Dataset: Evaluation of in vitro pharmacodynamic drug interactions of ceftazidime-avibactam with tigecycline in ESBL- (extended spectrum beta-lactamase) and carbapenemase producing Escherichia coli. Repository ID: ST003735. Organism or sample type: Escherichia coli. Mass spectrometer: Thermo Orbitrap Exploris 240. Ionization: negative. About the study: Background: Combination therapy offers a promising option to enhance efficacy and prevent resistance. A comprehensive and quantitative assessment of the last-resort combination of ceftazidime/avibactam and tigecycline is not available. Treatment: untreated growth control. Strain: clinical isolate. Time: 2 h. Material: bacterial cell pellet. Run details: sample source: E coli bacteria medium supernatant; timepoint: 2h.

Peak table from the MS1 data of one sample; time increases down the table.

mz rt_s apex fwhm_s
61.0183 683 2.1e6 2
151.0628 683 1.8e5 2
73.5675 684 9.2e4 3
231.0236 684 1.4e5 12
134.8948 685 1.7e6 16
744.1049 686 2.0e5 7
106.0412 686 1.0e5 2
178.8432 686 7.5e4 40
406.0024 686 2.0e5 5
760.0788 686 9.0e4 6
601.0782 686 8.9e4 4
698.0782 686 7.9e4 7
684.0835 686 7.3e4 7
662.6033 687 4.2e5 4
73.5677 687 3.3e5 5
158.9393 688 4.4e5 41
150.0595 688 3.8e5 4
306.0405 688 1.9e5 6
177.0406 688 7.8e4 7
232.0828 688 6.8e4 5
61.0181 689 2.2e6 12
147.0496 689 8.2e5 3
133.0523 689 6.6e5 4
809.1546 689 1.5e5 6
309.0400 689 9.7e4 6
184.9709 689 9.6e4 5
831.1372 689 8.2e4 7
735.1100 689 7.2e4 6
403.5563 689 1.4e6 7
217.0831 689 1.7e5 6
163.0402 689 1.5e5 3
814.1712 689 1.3e5 6
165.9603 689 1.3e5 7
136.8633 689 7.9e4 5
159.9394 689 6.7e4 17
245.9713 690 9.2e5 7
250.9881 690 7.0e5 7
73.0296 690 4.7e5 16
136.0438 690 3.5e5 2
133.0144 690 3.2e5 16
168.0280 690 3.1e5 6
245.1145 690 2.7e5 9
106.0412 690 2.2e5 3
100.9337 690 1.3e5 12
251.9883 690 8.9e4 6
808.1179 690 8.1e4 5
133.9919 690 8.0e4 23
183.9709 691 9.4e5 7
150.0595 691 8.5e5 4
187.9844 691 7.4e5 7
320.0980 691 6.9e5 4
128.0355 691 6.8e5 6
106.0696 691 5.6e5 5
102.0562 691 4.6e5 4
315.0813 691 4.1e5 5
191.0199 691 2.9e5 8
173.0448 691 2.7e5 7
325.1149 691 2.4e5 5
342.0802 691 2.0e5 5
201.9815 691 1.8e5 7
205.9949 691 1.6e5 7
152.0598 691 1.4e5 5
228.0491 691 1.3e5 7
331.0553 691 1.3e5 4
246.9713 691 1.1e5 6
227.9608 691 1.0e5 7
233.0659 691 1.0e5 6
169.9738 691 9.5e4 7
188.9845 691 8.2e4 7
232.9776 691 7.4e4 6
347.0968 691 6.9e4 5
336.0721 691 1.8e5 4
98.0248 691 1.3e5 17
337.0634 691 1.3e5 4
353.0374 691 8.4e4 5
134.8663 691 7.3e4 23
358.0542 692 1.2e5 5
205.0355 692 8.2e4 12
364.0623 692 7.2e4 6
475.2348 693 1.2e5 6
236.0404 693 1.1e5 12
218.9424 693 1.0e5 11
304.9793 693 9.3e4 23
102.0383 693 9.0e4 13
163.0403 694 4.3e5 6
165.0195 694 4.1e5 24
305.0790 694 2.2e5 4
310.0958 694 1.7e5 4
181.0508 694 1.6e5 6
91.0554 694 1.6e5 6
176.8435 694 1.0e5 27
180.9910 695 1.6e5 7
356.1721 695 7.3e4 17
178.8406 695 6.5e4 29
61.0182 696 2.1e6 4
236.9530 696 5.1e5 23
135.0405 696 3.5e5 8
145.9827 696 1.0e5 6
134.8948 696 2.0e6 16
132.0304 696 8.0e5 8
